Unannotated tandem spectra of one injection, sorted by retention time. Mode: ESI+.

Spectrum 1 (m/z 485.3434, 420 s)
147.0436 | 7;
151.1385 | 7;
176.9839 | 7;
189.9607 | 5;
194.9911 | 5;
204.0462 | 5;
216.8636 | 6;
240.0984 | 5;
245.0926 | 5;
250.8838 | 8;
256.8096 | 6;
264.1468 | 5;
272.1740 | 6;
313.2675 | 7;
314.2781 | 6;
314.3275 | 5;
314.9727 | 5;
353.0417 | 5;
365.2964 | 5;
371.1552 | 9;
372.1632 | 5;
405.3732 | 5;
427.2632 | 7;
429.2605 | 5;
445.2709 | 11;
465.5003 | 6;
482.2024 | 5;
485.3444 | 100

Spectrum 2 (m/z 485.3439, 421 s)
184.0616 | 5;
184.9717 | 4;
190.9786 | 4;
196.8554 | 4;
231.0976 | 4;
235.1069 | 3;
241.1284 | 6;
248.8006 | 5;
250.7926 | 4;
257.8939 | 3;
257.9418 | 5;
264.7319 | 7;
267.8265 | 4;
290.9680 | 4;
296.1381 | 3;
311.1215 | 4;
313.2641 | 4;
338.0403 | 4;
344.1530 | 4;
371.1543 | 5;
385.1951 | 3;
401.0026 | 4;
427.1874 | 7;
427.2572 | 3;
445.2720 | 3;
483.1327 | 3;
483.8102 | 3;
485.3438 | 100

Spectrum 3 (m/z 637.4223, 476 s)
96.9099 | 8;
120.0844 | 8;
121.0909 | 8;
137.0840 | 9;
146.0716 | 10;
164.9230 | 8;
196.8530 | 8;
221.1236 | 8;
230.9077 | 8;
240.8850 | 9;
249.1492 | 8;
295.1626 | 15;
311.1361 | 8;
317.2069 | 11;
329.1458 | 8;
461.2820 | 8;
478.1566 | 8;
487.0739 | 10;
490.1013 | 8;
497.2962 | 14;
546.3773 | 12;
550.6017 | 9;
551.0309 | 8;
559.2309 | 16;
561.2527 | 8;
619.3918 | 9;
620.2496 | 11;
637.4219 | 100

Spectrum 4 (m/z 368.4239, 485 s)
85.0854 | 11;
123.0699 | 10;
125.1029 | 7;
167.0950 | 9;
174.0975 | 8;
188.0315 | 8;
189.8262 | 4;
199.1242 | 7;
213.1097 | 7;
225.0816 | 8;
268.0645 | 11;
323.1791 | 7;
324.1984 | 5;
324.3237 | 9;
330.1057 | 9;
366.6964 | 7;
368.4221 | 100

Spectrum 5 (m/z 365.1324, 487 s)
112.1021 | 98;
164.9229 | 98;
177.0820 | 98;
178.9918 | 40;
203.0453 | 100;
246.8138 | 93;
249.2118 | 89;
258.0953 | 74;
269.1102 | 81;
314.0248 | 81

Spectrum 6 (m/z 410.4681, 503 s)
110.0507 | 11;
167.0768 | 15;
171.1121 | 11;
192.0240 | 8;
211.0772 | 12;
214.2457 | 15;
215.1341 | 7;
242.2781 | 7;
243.2786 | 5;
262.1122 | 9;
408.3485 | 9;
410.4672 | 100

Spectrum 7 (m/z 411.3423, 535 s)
139.0906 | 8;
150.9970 | 5;
168.0290 | 9;
169.0924 | 12;
184.8772 | 12;
189.1125 | 6;
225.1739 | 11;
241.1872 | 9;
254.8259 | 8;
265.1075 | 7;
266.1572 | 9;
269.1395 | 10;
280.9579 | 7;
334.2067 | 7;
363.2367 | 5;
408.9756 | 4;
411.3395 | 100

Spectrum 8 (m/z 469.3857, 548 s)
136.0778 | 7;
164.9176 | 6;
168.0263 | 8;
174.0343 | 9;
177.0500 | 8;
198.8632 | 8;
211.0338 | 10;
221.0848 | 7;
247.0134 | 5;
252.1323 | 8;
255.2129 | 8;
257.2909 | 6;
260.1270 | 8;
276.8014 | 6;
284.8058 | 8;
316.7852 | 8;
329.1128 | 7;
335.9165 | 5;
340.0021 | 9;
355.3163 | 10;
366.4067 | 9;
413.2880 | 6;
431.4008 | 7;
463.4569 | 6;
466.5421 | 6;
467.5210 | 9;
467.5613 | 6;
469.3842 | 100

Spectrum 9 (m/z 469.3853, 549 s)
86.0823 | 6;
95.0710 | 5;
107.9523 | 3;
134.0609 | 4;
134.9924 | 4;
138.8937 | 4;
143.9695 | 2;
184.0914 | 2;
196.8584 | 3;
226.8953 | 4;
234.0110 | 5;
235.0918 | 4;
255.0765 | 3;
310.0567 | 4;
319.8213 | 3;
322.3681 | 3;
332.9717 | 3;
393.2703 | 5;
401.8950 | 4;
431.2359 | 3;
465.6766 | 4;
466.5435 | 8;
467.5366 | 4;
469.3850 | 100

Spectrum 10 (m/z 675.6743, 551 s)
67.0076 | 8;
114.0813 | 17;
125.1272 | 7;
135.1040 | 10;
139.1022 | 9;
153.1172 | 8;
163.1419 | 15;
170.1434 | 10;
174.0710 | 7;
177.1479 | 7;
191.1720 | 9;
198.1825 | 10;
207.2076 | 7;
212.2025 | 7;
256.2620 | 7;
265.2458 | 7;
268.2596 | 12;
303.2981 | 17;
304.3034 | 11;
316.1558 | 9;
321.3100 | 31;
322.3098 | 13;
337.1022 | 72;
337.1619 | 9;
338.1065 | 10;
338.3389 | 100;
339.3448 | 21;
417.4081 | 7

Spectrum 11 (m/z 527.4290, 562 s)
124.0688 | 10;
134.0609 | 10;
162.1316 | 12;
179.0822 | 7;
183.9647 | 8;
194.0874 | 10;
204.1060 | 9;
218.9120 | 9;
233.0147 | 10;
237.2181 | 10;
268.2824 | 7;
268.9633 | 6;
284.2897 | 7;
284.7692 | 7;
293.2513 | 8;
295.0242 | 9;
304.1972 | 7;
339.2404 | 10;
361.1710 | 9;
365.1030 | 9;
381.3311 | 5;
460.1851 | 5;
466.5264 | 6;
470.3814 | 6;
511.2585 | 7;
522.2979 | 6;
525.3826 | 10;
527.4257 | 100

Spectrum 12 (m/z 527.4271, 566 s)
109.0913 | 3;
147.1352 | 2;
184.8878 | 4;
196.8582 | 2;
200.1969 | 2;
211.0366 | 3;
233.0175 | 2;
235.1282 | 2;
236.0802 | 3;
254.0423 | 2;
284.8192 | 3;
309.0911 | 2;
318.8121 | 3;
329.9138 | 2;
332.2069 | 2;
337.0965 | 3;
338.9582 | 2;
355.1776 | 2;
358.2299 | 2;
360.1702 | 2;
367.1261 | 2;
370.1871 | 2;
379.4387 | 3;
389.4710 | 2;
395.2078 | 2;
442.8253 | 2;
493.3313 | 2;
527.4276 | 100

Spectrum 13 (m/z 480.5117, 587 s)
83.0402 | 10;
100.0726 | 8;
111.0667 | 9;
148.0750 | 11;
168.0265 | 8;
184.8783 | 12;
185.8841 | 9;
196.8585 | 8;
216.9165 | 8;
223.0610 | 8;
224.0213 | 9;
228.2281 | 15;
235.8668 | 8;
251.1203 | 8;
252.9887 | 10;
254.0427 | 8;
256.2547 | 17;
265.1076 | 8;
269.8575 | 9;
297.2101 | 10;
299.0636 | 8;
313.1131 | 9;
323.8190 | 10;
337.1002 | 8;
338.1063 | 9;
362.1767 | 8;
478.5390 | 8;
480.5103 | 100

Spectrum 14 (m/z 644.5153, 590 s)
104.1180 | 15;
125.0850 | 14;
142.9313 | 14;
152.0026 | 16;
166.0877 | 13;
172.0808 | 14;
185.1124 | 14;
242.1142 | 15;
254.8289 | 13;
256.8172 | 23;
258.8078 | 13;
269.2372 | 14;
283.2566 | 13;
300.0301 | 13;
315.3081 | 13;
318.0887 | 13;
377.0844 | 14;
399.2119 | 14;
400.7242 | 14;
416.2678 | 13;
467.8839 | 15;
479.2303 | 13;
518.9050 | 16;
539.3987 | 16;
563.4252 | 21;
564.4917 | 14;
641.8986 | 15;
644.5150 | 100

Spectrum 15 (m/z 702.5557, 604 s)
104.9924 | 17;
108.9899 | 19;
115.1026 | 21;
133.0754 | 18;
139.0908 | 16;
168.0370 | 22;
171.0448 | 18;
177.0985 | 20;
198.8580 | 20;
240.8419 | 22;
242.8400 | 16;
243.0900 | 18;
306.9359 | 17;
350.9466 | 18;
358.1406 | 18;
360.7599 | 16;
360.8203 | 16;
389.2759 | 21;
418.1852 | 19;
432.7075 | 26;
441.1798 | 20;
527.2896 | 16;
529.5424 | 18;
537.3842 | 20;
559.5189 | 22;
620.4316 | 17;
700.9761 | 17;
702.5582 | 100

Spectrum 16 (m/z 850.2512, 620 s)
116.0987 | 17;
149.0565 | 16;
196.8614 | 16;
256.8134 | 19;
299.0604 | 32;
300.0513 | 22;
304.1179 | 15;
355.0666 | 75;
355.1111 | 18;
356.0689 | 20;
357.0659 | 30;
371.0962 | 100;
373.0991 | 18;
381.1802 | 16;
425.7515 | 15;
429.0833 | 15;
430.0849 | 22;
430.6989 | 18;
432.6896 | 16;
445.1241 | 18;
446.1152 | 26;
447.1496 | 16;
473.6686 | 16;
487.6929 | 17;
534.5842 | 16;
534.6273 | 23;
588.5770 | 17;
619.4911 | 22

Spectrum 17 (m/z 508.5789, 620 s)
82.9334 | 16;
98.0583 | 21;
98.9165 | 15;
102.0513 | 15;
104.9659 | 17;
123.0744 | 14;
138.8930 | 14;
164.0333 | 15;
165.1070 | 16;
181.0885 | 15;
186.9945 | 17;
190.0104 | 14;
196.8559 | 14;
209.0751 | 14;
230.1110 | 19;
260.2397 | 16;
270.9659 | 14;
283.1315 | 16;
287.1697 | 16;
294.1409 | 14;
302.8037 | 16;
324.1485 | 15;
395.1732 | 15;
412.9213 | 14;
426.2069 | 14;
449.0811 | 18;
489.1998 | 17;
508.5815 | 100

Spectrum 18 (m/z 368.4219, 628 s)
80.9338 | 7;
82.8898 | 8;
82.9278 | 7;
124.0797 | 9;
125.0160 | 9;
138.9002 | 7;
165.0887 | 12;
167.0331 | 7;
168.0289 | 7;
179.0900 | 8;
191.0280 | 9;
194.9994 | 6;
196.8554 | 30;
198.8519 | 5;
203.0450 | 7;
203.1754 | 6;
205.0697 | 6;
213.0978 | 8;
230.1316 | 6;
241.1129 | 10;
249.1048 | 7;
293.2136 | 10;
296.2851 | 9;
313.1721 | 7;
324.3214 | 28;
325.3268 | 7;
326.1407 | 6;
368.4228 | 100

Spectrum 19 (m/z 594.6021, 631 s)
89.0442 | 16;
111.1005 | 12;
123.1032 | 12;
172.1125 | 19;
182.0530 | 13;
233.0213 | 13;
256.1132 | 14;
259.0132 | 16;
264.2678 | 14;
282.3129 | 12;
283.2556 | 15;
298.1401 | 12;
299.2877 | 12;
307.1451 | 13;
309.3249 | 20;
310.3073 | 100;
311.3112 | 30;
328.3420 | 13;
330.9700 | 12;
343.1738 | 17;
355.0627 | 12;
358.3666 | 12;
413.2489 | 14;
478.6790 | 12;
492.5474 | 16;
535.0737 | 12;
536.5738 | 13;
553.4327 | 14

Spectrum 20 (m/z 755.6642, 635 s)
133.0729 | 16;
155.1709 | 19;
196.8621 | 22;
228.1217 | 16;
254.8158 | 15;
254.8417 | 16;
256.2272 | 15;
256.8162 | 30;
372.7362 | 41;
374.7323 | 30;
376.7361 | 27;
385.1827 | 15;
430.6998 | 37;
431.2855 | 18;
432.6917 | 78;
434.6921 | 86;
436.6792 | 21;
460.9914 | 17;
485.6948 | 22;
486.6548 | 48;
488.6591 | 73;
490.6526 | 100;
494.9447 | 15;
543.6507 | 18;
545.6620 | 22;
587.5363 | 16;
615.4645 | 15;
619.3022 | 16

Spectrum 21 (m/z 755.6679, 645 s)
179.9609 | 12;
185.1528 | 13;
254.8174 | 28;
256.8151 | 23;
258.8112 | 13;
312.6942 | 14;
315.0185 | 11;
338.0291 | 13;
372.7290 | 32;
374.7293 | 14;
415.1772 | 11;
428.6993 | 23;
430.6935 | 43;
432.6914 | 51;
434.6887 | 29;
436.6832 | 31;
471.4419 | 13;
485.6952 | 12;
486.6539 | 35;
486.7263 | 13;
487.7103 | 17;
488.6547 | 97;
490.6518 | 100;
490.7296 | 14;
528.2425 | 11;
543.6447 | 13;
546.6088 | 34;
548.6110 | 17

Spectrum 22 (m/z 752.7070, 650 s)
118.9302 | 12;
133.0980 | 14;
200.7965 | 14;
216.0739 | 12;
245.1392 | 14;
254.9208 | 12;
256.8138 | 22;
269.1130 | 12;
327.1934 | 13;
330.7556 | 18;
372.7303 | 44;
373.7757 | 16;
374.7313 | 35;
428.6985 | 44;
429.7327 | 16;
430.6961 | 100;
432.6902 | 45;
434.6888 | 31;
462.9733 | 13;
483.6955 | 39;
485.6952 | 26;
486.6516 | 34;
487.6820 | 17;
488.6612 | 39;
490.6504 | 15;
540.6904 | 14;
543.6401 | 14;
551.2398 | 13

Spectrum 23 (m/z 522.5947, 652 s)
73.9236 | 11;
114.0533 | 11;
140.8970 | 8;
147.9999 | 12;
163.9897 | 10;
164.0865 | 11;
171.9999 | 12;
175.0244 | 13;
175.9382 | 9;
177.1083 | 12;
181.0534 | 11;
189.1096 | 8;
198.8604 | 10;
211.0396 | 11;
215.0612 | 10;
227.0360 | 11;
233.0176 | 15;
254.0520 | 8;
258.8141 | 8;
270.3119 | 9;
327.1935 | 10;
339.0279 | 10;
358.1511 | 10;
378.9705 | 10;
450.1761 | 12;
487.2926 | 11;
517.7193 | 9;
522.5933 | 100

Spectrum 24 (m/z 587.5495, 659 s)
140.8925 | 10;
166.1046 | 11;
176.0518 | 14;
185.0693 | 10;
190.0185 | 11;
205.0359 | 15;
205.1117 | 12;
208.8795 | 12;
215.1343 | 14;
216.1298 | 10;
222.1357 | 11;
249.1272 | 11;
254.8101 | 13;
254.9053 | 13;
258.8273 | 11;
264.1699 | 12;
283.1046 | 10;
285.8237 | 11;
291.2228 | 13;
312.7686 | 10;
335.1815 | 10;
344.0835 | 11;
356.6596 | 12;
403.1556 | 11;
444.6727 | 12;
459.2915 | 12;
585.5250 | 13;
587.5488 | 100

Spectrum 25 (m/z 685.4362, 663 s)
89.0439 | 10;
111.0666 | 13;
115.9549 | 13;
162.9879 | 11;
167.9232 | 12;
190.0155 | 11;
196.8606 | 18;
198.8547 | 26;
201.0106 | 10;
239.0922 | 10;
254.8201 | 15;
262.2215 | 10;
306.2633 | 11;
327.1395 | 10;
337.1125 | 10;
363.1832 | 10;
363.2552 | 12;
427.0394 | 12;
440.1355 | 10;
496.2693 | 12;
503.3110 | 10;
515.3066 | 11;
551.3361 | 12;
562.2244 | 11;
566.9618 | 12;
628.5319 | 10;
665.4438 | 10;
685.4300 | 100

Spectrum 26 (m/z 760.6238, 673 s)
96.9098 | 20;
101.0595 | 22;
193.0860 | 19;
196.8601 | 30;
205.8934 | 18;
254.8144 | 47;
256.8184 | 39;
270.7560 | 19;
314.7716 | 32;
316.7714 | 20;
353.3669 | 22;
370.7409 | 51;
372.7349 | 20;
374.7311 | 45;
428.7059 | 31;
430.6967 | 60;
432.6938 | 33;
436.6892 | 22;
438.6827 | 27;
466.8353 | 22;
486.6574 | 22;
488.6595 | 85;
490.6511 | 73;
544.6355 | 24;
545.7324 | 21;
546.6142 | 89;
548.6103 | 100;
550.6064 | 41

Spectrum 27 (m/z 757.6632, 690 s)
175.1376 | 31;
198.8574 | 79;
256.8168 | 58;
258.8129 | 54;
270.8018 | 31;
299.3006 | 31;
312.7859 | 33;
314.7754 | 45;
337.1018 | 31;
347.1912 | 30;
370.7326 | 41;
372.7378 | 41;
382.7763 | 30;
383.7609 | 30;
399.2850 | 30;
428.7047 | 60;
429.2567 | 40;
430.6967 | 77;
432.6947 | 81;
434.6887 | 87;
486.6606 | 35;
488.6526 | 100;
543.2374 | 30;
545.6466 | 48;
546.6064 | 77;
548.6123 | 73;
642.1506 | 31;
699.4651 | 40

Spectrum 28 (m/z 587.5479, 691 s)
57.9559 | 11;
80.9303 | 15;
87.9610 | 15;
130.1443 | 12;
147.0003 | 12;
151.0042 | 12;
163.1024 | 12;
165.1092 | 12;
175.0270 | 14;
198.8546 | 13;
208.1070 | 14;
213.1181 | 12;
233.0175 | 14;
254.8193 | 13;
256.8128 | 15;
263.2688 | 12;
270.9568 | 15;
291.1443 | 13;
294.9659 | 15;
320.0806 | 15;
345.0017 | 12;
359.2164 | 14;
370.9793 | 13;
374.7333 | 13;
399.6702 | 13;
459.3237 | 14;
585.5379 | 17;
587.5463 | 100

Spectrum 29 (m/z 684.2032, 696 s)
139.9596 | 12;
149.0366 | 31;
167.0501 | 29;
221.0766 | 24;
225.0363 | 32;
239.0911 | 41;
240.0958 | 13;
254.8218 | 15;
256.8181 | 12;
285.0031 | 27;
299.0594 | 30;
300.9955 | 10;
337.1049 | 11;
341.0200 | 13;
342.0116 | 25;
355.0674 | 48;
356.0665 | 22;
359.0264 | 100;
360.0309 | 52;
361.0255 | 20;
418.9944 | 16;
419.9950 | 15;
429.0891 | 35;
473.3397 | 9;
489.0638 | 18;
495.2599 | 17;
496.2595 | 9;
684.2078 | 12

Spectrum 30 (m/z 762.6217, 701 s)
101.0596 | 13;
186.1149 | 14;
236.1268 | 16;
254.8194 | 17;
372.7309 | 20;
389.8608 | 15;
432.6940 | 17;
485.8382 | 13;
487.3203 | 13;
490.6501 | 38;
496.7319 | 15;
534.3843 | 13;
534.7611 | 13;
544.6134 | 19;
545.6545 | 24;
546.6133 | 28;
547.7050 | 16;
548.6105 | 100;
550.6108 | 55;
552.6308 | 16;
600.6531 | 13;
601.6164 | 20;
602.5698 | 26;
603.6212 | 14;
604.5735 | 35;
606.5589 | 29;
724.0947 | 13;
742.5417 | 15

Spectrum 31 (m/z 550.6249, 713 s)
111.0668 | 9;
126.0207 | 5;
138.8996 | 7;
176.0506 | 7;
181.0698 | 8;
196.8586 | 16;
198.8566 | 9;
199.0121 | 7;
209.0721 | 6;
212.0345 | 5;
222.9513 | 7;
249.1022 | 6;
249.1493 | 5;
256.8150 | 9;
258.8114 | 6;
260.8172 | 5;
260.9167 | 5;
298.3441 | 8;
299.3010 | 10;
300.2028 | 6;
317.1981 | 6;
371.1523 | 6;
393.9767 | 6;
451.2825 | 6;
479.1828 | 7;
481.2479 | 6;
493.1558 | 5;
550.6245 | 100

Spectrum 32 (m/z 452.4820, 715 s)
80.9340 | 11;
85.0854 | 9;
105.0534 | 13;
117.0990 | 9;
144.1343 | 14;
151.0264 | 11;
162.0457 | 10;
163.0950 | 10;
172.1592 | 11;
179.0583 | 10;
190.0130 | 9;
198.8550 | 20;
200.1948 | 13;
202.8160 | 11;
203.0935 | 9;
214.2459 | 10;
220.9581 | 10;
228.2277 | 24;
229.2359 | 10;
242.8357 | 12;
284.2946 | 12;
293.1188 | 9;
308.8191 | 11;
322.1365 | 9;
340.3583 | 9;
341.1179 | 9;
361.1750 | 11;
452.4814 | 100

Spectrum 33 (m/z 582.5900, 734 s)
82.9294 | 13;
147.0265 | 13;
163.0640 | 11;
167.0636 | 12;
204.0117 | 12;
216.1290 | 17;
229.0498 | 11;
230.1190 | 15;
230.9823 | 17;
233.0183 | 19;
254.8187 | 13;
261.9507 | 16;
278.0424 | 14;
281.2933 | 41;
282.2770 | 100;
283.2755 | 26;
283.8298 | 14;
284.2813 | 12;
299.3016 | 70;
300.3026 | 18;
302.9702 | 12;
337.1119 | 14;
338.0944 | 14;
374.3286 | 13;
376.9947 | 11;
537.5296 | 51;
579.5031 | 17;
580.4957 | 33

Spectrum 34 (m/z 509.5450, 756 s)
80.9333 | 15;
97.0879 | 19;
98.9143 | 16;
107.0474 | 17;
138.8960 | 12;
139.1093 | 14;
147.0123 | 12;
157.0710 | 12;
160.0775 | 16;
162.9831 | 17;
185.1096 | 16;
196.8627 | 16;
203.0479 | 12;
206.8940 | 12;
214.2136 | 17;
239.9783 | 18;
253.2576 | 14;
256.2656 | 33;
257.2791 | 13;
277.9933 | 15;
284.2877 | 41;
296.9905 | 15;
298.3040 | 15;
337.1236 | 14;
338.9363 | 12;
361.1745 | 25;
448.1875 | 21;
509.5467 | 100

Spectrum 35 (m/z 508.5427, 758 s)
80.9303 | 12;
134.0170 | 8;
138.8998 | 16;
152.1300 | 7;
160.0247 | 8;
183.0947 | 11;
190.0593 | 7;
218.0890 | 7;
254.1184 | 8;
254.2389 | 7;
256.2573 | 28;
256.2969 | 9;
256.8159 | 8;
257.2604 | 18;
270.3145 | 8;
279.0847 | 8;
282.2742 | 8;
284.2894 | 14;
285.2992 | 12;
298.3040 | 14;
304.0652 | 7;
347.1428 | 8;
354.3764 | 8;
360.0533 | 10;
468.2191 | 9;
491.6859 | 8;
505.3367 | 7;
508.5442 | 100

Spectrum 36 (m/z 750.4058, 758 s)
185.0582 | 9;
233.0175 | 9;
319.0572 | 10;
353.8452 | 9;
370.7432 | 11;
371.7876 | 9;
374.7320 | 15;
423.7308 | 13;
426.9984 | 10;
427.7351 | 11;
428.6983 | 24;
429.1082 | 10;
430.6920 | 12;
432.6929 | 18;
434.6891 | 11;
444.2068 | 9;
483.6972 | 17;
487.6855 | 9;
510.5587 | 15;
511.9189 | 9;
515.2615 | 9;
544.6157 | 12;
571.1537 | 10;
575.3181 | 9;
709.3788 | 100;
710.3875 | 21;
711.3801 | 42;
712.3805 | 22

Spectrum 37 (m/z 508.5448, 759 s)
88.0618 | 7;
101.0574 | 9;
102.0834 | 9;
124.0754 | 10;
132.0704 | 7;
147.0101 | 9;
167.0333 | 9;
195.1191 | 8;
206.8943 | 8;
209.0720 | 10;
221.1442 | 8;
225.0010 | 10;
254.8196 | 11;
256.2544 | 9;
284.2837 | 9;
285.2878 | 10;
294.1781 | 8;
309.1824 | 9;
318.7878 | 9;
373.2345 | 8;
389.2794 | 8;
393.1483 | 9;
396.4305 | 9;
466.7928 | 9;
472.3495 | 9;
494.5865 | 11;
506.4651 | 8;
508.5459 | 100

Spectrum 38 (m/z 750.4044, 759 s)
127.0650 | 8;
189.1098 | 8;
196.8585 | 10;
198.8501 | 14;
216.9195 | 7;
254.8197 | 10;
256.8152 | 8;
268.8363 | 8;
316.7728 | 7;
318.7718 | 7;
372.7275 | 14;
374.7357 | 8;
376.7265 | 8;
423.7437 | 7;
428.6968 | 16;
430.7000 | 38;
432.6927 | 10;
434.6857 | 14;
485.6885 | 7;
487.6780 | 7;
510.5777 | 12;
511.5708 | 16;
575.0471 | 7;
709.3798 | 100;
710.3853 | 33;
711.3750 | 40;
712.3810 | 17;
713.4030 | 9

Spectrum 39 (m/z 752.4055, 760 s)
196.8587 | 12;
202.8502 | 13;
208.8836 | 10;
233.1608 | 10;
254.8161 | 17;
256.8155 | 34;
257.0779 | 11;
343.2252 | 11;
370.7327 | 14;
372.7329 | 15;
374.7402 | 13;
378.8127 | 11;
427.7203 | 13;
428.7007 | 15;
429.7398 | 22;
430.6993 | 20;
432.6932 | 39;
434.6920 | 14;
483.6842 | 11;
483.7180 | 13;
486.6628 | 18;
488.6510 | 27;
704.4435 | 10;
709.3804 | 100;
709.4703 | 11;
710.3867 | 24;
711.3795 | 61;
712.3930 | 29

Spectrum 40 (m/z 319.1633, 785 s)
80.0349 | 10;
82.9369 | 9;
107.0536 | 12;
126.0563 | 9;
133.0729 | 16;
147.9854 | 8;
149.9362 | 10;
153.0535 | 9;
170.0320 | 9;
174.0895 | 10;
178.1071 | 8;
199.2026 | 8;
211.2014 | 7;
212.0976 | 18;
213.1070 | 37;
213.1383 | 9;
214.1090 | 8;
215.0913 | 8;
236.1048 | 15;
236.1415 | 10;
237.1070 | 33;
238.1060 | 15;
240.0955 | 8;
260.0983 | 12;
261.1226 | 8;
278.1327 | 16;
279.1469 | 10;
319.1630 | 100

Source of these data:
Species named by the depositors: Porites
MS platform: maXis
Method: maXis QTOF
Project: Coral Interface Metabolomics
Keywords: Coral
Accession: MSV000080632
